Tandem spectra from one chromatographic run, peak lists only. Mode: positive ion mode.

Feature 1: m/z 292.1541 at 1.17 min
strong (>30%): 292.155
weak (<5%): 274.109 275.104 274.146 275.139 246.116 232.098 154.049 247.109 246.076

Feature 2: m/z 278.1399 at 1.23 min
strong (>30%): 278.138
weak (<5%): 233.132 260.126 232.094 158.080 242.153 260.090 260.057 232.133 234.112 117.069 145.054 118.903 233.095 260.165

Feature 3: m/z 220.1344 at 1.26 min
strong (>30%): 220.132
weak (<5%): 136.061 192.064 202.084 85.064 55.033 202.124 160.075 138.056 192.102 176.070

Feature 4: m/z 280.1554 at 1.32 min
strong (>30%): 280.154
weak (<5%): 262.105 262.142 262.069 263.103 234.112 248.091 234.076 220.096 206.081 235.109 216.103 248.111

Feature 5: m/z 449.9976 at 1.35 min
strong (>30%): 265.039 221.050
medium (5-30%): 449.996 59.060 432.134 264.032
weak (<5%): 188.070 414.131 220.043 404.106 432.095 432.181 404.146 388.155 187.108 386.133 390.129 194.081 194.027 386.088 80.065 73.046 124.006 79.022 88.901 107.961

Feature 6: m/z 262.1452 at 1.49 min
strong (>30%): 262.143
weak (<5%): 244.132 244.097 216.102 173.045 234.113 234.076

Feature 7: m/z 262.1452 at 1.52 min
strong (>30%): 262.143
weak (<5%): 234.039 244.097 234.111 244.025 216.102 244.067 244.133

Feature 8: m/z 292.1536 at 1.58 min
strong (>30%): 292.155
weak (<5%): 285.144 274.143 274.104 246.074 284.137 245.112 275.103 275.140 274.072 255.097 232.097 218.080 269.131 185.092 218.116 197.092

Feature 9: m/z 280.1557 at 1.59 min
strong (>30%): 280.154
weak (<5%): 262.104 248.090 262.070 262.141 234.075 263.097 234.110 220.098 221.093 252.085 252.124 218.080 159.059 220.060

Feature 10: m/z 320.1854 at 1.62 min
strong (>30%): 320.186
weak (<5%): 302.103 302.030 302.138 274.109 260.102 303.099 275.102 274.069 292.121 259.108 303.134

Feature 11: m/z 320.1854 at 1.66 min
strong (>30%): 320.185
weak (<5%): 302.108 302.029 302.143 274.103 303.133 297.129 303.098 260.092 274.072 292.119 246.112

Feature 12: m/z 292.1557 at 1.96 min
strong (>30%): 292.156
medium (5-30%): 259.128
weak (<5%): 274.142 274.109 281.185 275.138 110.096 274.169 246.110 228.087 264.089 274.072 285.143 275.105 246.092 244.106 245.114 232.099

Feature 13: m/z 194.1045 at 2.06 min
strong (>30%): 194.103
weak (<5%): 176.107 176.070 162.091 166.086 124.050 148.112

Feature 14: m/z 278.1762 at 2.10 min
strong (>30%): 278.176
weak (<5%): 260.088 260.127 232.095 136.061 261.124 250.104 233.130 204.100 218.116

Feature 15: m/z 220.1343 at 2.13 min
strong (>30%): 220.132
weak (<5%): 202.085 136.021 136.061

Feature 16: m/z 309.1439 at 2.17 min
strong (>30%): 309.145
medium (5-30%): 291.133
weak (<5%): 291.099 263.102 263.138 277.118 292.118 247.143 273.123 249.121 265.155 249.087 264.122 281.115 248.090 235.106 220.095 248.128 292.080 265.117 205.097 267.100

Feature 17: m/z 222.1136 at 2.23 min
strong (>30%): 222.112 204.101
medium (5-30%): 176.106
weak (<5%): 204.066 204.135 194.117 194.081 178.122 176.070 91.054 162.091 190.085

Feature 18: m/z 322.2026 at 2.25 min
strong (>30%): 322.203
weak (<5%): 305.115 304.156 304.124

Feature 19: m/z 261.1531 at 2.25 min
strong (>30%): 261.153
medium (5-30%): 95.085 243.114

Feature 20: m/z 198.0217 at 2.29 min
strong (>30%): 198.021
weak (<5%): 180.065 166.121 166.085 180.102 170.095 180.138 138.090 152.070 124.075 156.101 138.055 156.065 152.106

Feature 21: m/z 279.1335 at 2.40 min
strong (>30%): 279.134
medium (5-30%): 261.123
weak (<5%): 163.086 247.108 233.129 261.158 261.089 235.144

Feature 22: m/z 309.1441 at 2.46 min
strong (>30%): 309.146
medium (5-30%): 291.133
weak (<5%): 277.117 291.099 273.123 259.107 249.122 247.143 265.156 263.139 291.172 162.090 234.112 233.090 292.117 264.123

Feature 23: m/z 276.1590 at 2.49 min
strong (>30%): 276.160
weak (<5%): 258.109 258.150 230.115 258.073 259.108 248.090 248.126 216.101 230.080

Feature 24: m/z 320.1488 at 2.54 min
strong (>30%): 320.151
weak (<5%): 230.153 258.149 276.159

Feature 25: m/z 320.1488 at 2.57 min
strong (>30%): 320.150
weak (<5%): 230.153 258.148 276.159 246.149

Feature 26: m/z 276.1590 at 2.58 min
strong (>30%): 276.158
weak (<5%): 188.143

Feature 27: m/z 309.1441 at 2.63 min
strong (>30%): 309.147
medium (5-30%): 291.135 291.098
weak (<5%): 277.117 123.079 247.146 249.122 122.071 273.122 259.109 53.037 243.140 86.990 259.070 230.174 84.895

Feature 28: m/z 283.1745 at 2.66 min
strong (>30%): 265.126 89.059 88.095 257.780 65.031 68.948 98.994 237.127

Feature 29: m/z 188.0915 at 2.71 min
strong (>30%): 146.081 188.092 128.070 156.065
medium (5-30%): 114.054 168.056
weak (<5%): 86.060 142.050 96.044 160.075 140.062 129.054 146.060 170.081 132.065 146.103 170.096

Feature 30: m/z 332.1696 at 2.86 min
strong (>30%): 314.196

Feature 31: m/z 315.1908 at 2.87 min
strong (>30%): 315.194
medium (5-30%): 254.138
weak (<5%): 283.167 297.184 194.117 125.890 222.113 188.891 248.718 140.128 66.893 96.122 107.912

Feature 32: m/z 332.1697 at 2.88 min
strong (>30%): 314.199

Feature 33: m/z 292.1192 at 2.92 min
strong (>30%): 292.121 274.105
medium (5-30%): 274.145 246.113

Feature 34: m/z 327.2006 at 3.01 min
strong (>30%): 79.902 238.847 167.987 74.959 239.002 258.763 103.077 88.999 106.908 62.027 62.090

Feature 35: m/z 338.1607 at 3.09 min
strong (>30%): 338.161
weak (<5%): 164.070 111.043 196.097 306.134 320.148 320.185

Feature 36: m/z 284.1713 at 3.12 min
strong (>30%): 266.101 210.148 266.172 266.140 224.090 224.164 252.087 166.122 238.106 117.054 184.096 256.097 234.075 169.085 84.080
medium (5-30%): 266.211 187.095

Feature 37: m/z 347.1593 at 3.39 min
strong (>30%): 347.161 315.133
weak (<5%): 329.149 315.103 315.065 241.098 287.138 273.121

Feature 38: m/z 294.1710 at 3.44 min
strong (>30%): 294.170
medium (5-30%): 262.106
weak (<5%): 124.075 266.138 276.120 234.110 93.069 244.096 276.159 248.126 262.083 121.064

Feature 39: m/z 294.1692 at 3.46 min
strong (>30%): 294.170 262.106
weak (<5%): 124.075 276.122 115.075 234.112 93.069

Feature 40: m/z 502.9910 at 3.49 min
strong (>30%): 484.207 485.196 470.195 383.820 55.911 284.837 362.206 203.128 406.908 443.297 90.110 55.915 255.132 71.053 66.062 494.864 173.948 319.283 84.081 57.055

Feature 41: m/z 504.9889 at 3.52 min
strong (>30%): 355.210 487.213
medium (5-30%): 356.217 308.846 79.964 421.783 204.252 56.028 131.054 331.079 372.724 136.174 142.101 279.277 288.863 140.892 368.967 61.979

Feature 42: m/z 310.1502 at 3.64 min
strong (>30%): 310.150
weak (<5%): 292.082 292.119 278.102 264.124 278.065 250.107 292.194 208.772 297.206 194.117 228.160 166.994 72.891

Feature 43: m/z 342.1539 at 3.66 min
strong (>30%): 324.164 268.152
medium (5-30%): 182.154 250.130 208.120 274.198 116.836 52.919 303.358 60.049 73.927

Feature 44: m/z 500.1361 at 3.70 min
strong (>30%): 244.212 342.018 314.217 114.102
medium (5-30%): 412.118 273.957
weak (<5%): 356.227 72.080 370.014 482.217 344.190 468.175 141.111 131.128 458.112 114.856 254.002 153.978 225.162 86.096 81.090 481.093 143.972 76.009 112.849

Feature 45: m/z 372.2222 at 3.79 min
strong (>30%): 372.219
weak (<5%): 259.201 355.259 242.174 242.192 227.175 354.274 74.902 106.970 205.813 136.062 178.015

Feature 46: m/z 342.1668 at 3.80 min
strong (>30%): 324.162 282.994 282.145 250.131
medium (5-30%): 300.157 204.079 208.120 158.072 152.030 117.120 268.156 282.170 103.084 262.980 305.701 80.919 80.923 97.925 130.018

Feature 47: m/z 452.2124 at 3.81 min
strong (>30%): 452.215
medium (5-30%): 294.032
weak (<5%): 114.102 164.070 434.216 433.274 420.160 206.963 308.678 215.860 289.152 256.823 286.921 61.060 268.950 314.826 388.077 142.180 75.000 235.190 269.116 67.061

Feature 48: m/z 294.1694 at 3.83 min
strong (>30%): 294.171
medium (5-30%): 276.158
weak (<5%): 121.064 124.075 244.132 262.105 262.144 93.070

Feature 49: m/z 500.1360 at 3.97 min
strong (>30%): 199.155 342.018 500.132
medium (5-30%): 186.134 114.102 228.193 260.183 213.170 340.195
weak (<5%): 273.956 243.181 344.191 72.080 370.011 242.196 187.142 300.203 228.159 157.108 232.152 312.202 214.166 237.168 190.104 86.096 482.227 309.992 97.075

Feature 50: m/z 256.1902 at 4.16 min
strong (>30%): 256.189
weak (<5%): 226.041 236.025 212.025 208.030 211.132 240.020 133.100 188.025 184.031 160.029 220.030 182.081 107.085 151.112 224.092 196.169

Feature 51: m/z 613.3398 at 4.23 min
strong (>30%): 613.345
medium (5-30%): 307.163
weak (<5%): 404.211 333.145 460.472 58.993 492.230 190.193 474.274 588.902 161.052 133.140 135.079

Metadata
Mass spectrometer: LTQ Orbitrap Elite
Run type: standard
Method: positive mode DDA LC-MS/MS, LTQ Orbitrap Elite
Data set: Scripps Diel Pier Study 2022 DOM Positive Mode
